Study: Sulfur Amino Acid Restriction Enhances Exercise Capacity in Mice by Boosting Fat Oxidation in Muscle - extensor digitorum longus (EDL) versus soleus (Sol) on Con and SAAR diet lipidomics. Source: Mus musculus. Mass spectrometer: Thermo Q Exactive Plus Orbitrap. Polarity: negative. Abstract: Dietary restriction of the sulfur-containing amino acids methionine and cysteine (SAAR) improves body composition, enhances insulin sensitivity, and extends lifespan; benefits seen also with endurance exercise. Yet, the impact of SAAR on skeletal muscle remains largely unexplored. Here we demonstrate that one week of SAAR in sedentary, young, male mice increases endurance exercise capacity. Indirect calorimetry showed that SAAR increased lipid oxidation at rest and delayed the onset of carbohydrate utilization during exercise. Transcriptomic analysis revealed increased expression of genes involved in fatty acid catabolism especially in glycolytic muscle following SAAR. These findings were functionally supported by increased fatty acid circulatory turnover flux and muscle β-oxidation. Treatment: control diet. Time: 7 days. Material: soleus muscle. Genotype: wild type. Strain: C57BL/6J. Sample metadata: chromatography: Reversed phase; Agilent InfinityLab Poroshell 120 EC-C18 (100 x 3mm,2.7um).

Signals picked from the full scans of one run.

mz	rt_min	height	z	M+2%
232.975	5.57	2.2e6	-	-
433.208	5.57	1.2e6	1	-
257.819	5.78	1.3e6	-	-
255.822	5.78	1.3e6	-	-
477.234	6.04	4.8e6	1	4
242.176	6.09	2.8e6	1	-
211.134	6.11	1.2e6	1	-
655.319	6.16	8.7e6	1	9
729.355	6.16	4.2e6	1	11
313.145	6.16	3.5e6	1	-
803.392	6.16	1.8e6	1	11
447.224	6.16	1.4e6	1	-
581.282	6.20	1.4e7	1	8
691.295	6.20	2.2e6	1	37
718.314	6.20	1.5e6	1	10
567.266	6.23	5.0e6	1	12
617.259	6.23	3.8e6	1	36
644.277	6.23	2.8e6	1	7
507.245	6.27	6.9e6	1	5
297.171	6.27	1.5e6	1	-
329.176	6.30	6.0e6	1	-
543.221	6.30	3.6e6	1	31
449.203	6.30	2.9e6	1	5
570.241	6.30	2.7e6	1	5
713.361	6.30	2.3e6	1	11
787.397	6.30	1.2e6	1	-
565.287	6.32	4.5e6	1	-
299.186	6.32	1.9e6	1	-
601.264	6.32	1.4e6	1	33
213.150	6.34	1.8e7	1	-
639.324	6.34	3.7e6	1	9
628.283	6.34	1.2e6	1	-
675.301	6.34	1.2e6	1	40
373.187	6.37	1.4e6	1	-
493.229	6.41	2.2e7	1	6
469.185	6.41	2.9e6	1	28
491.250	6.41	2.4e6	1	-
551.271	6.43	1.4e6	1	-
527.227	6.43	1.3e6	-	-
345.171	6.46	3.5e6	1	-
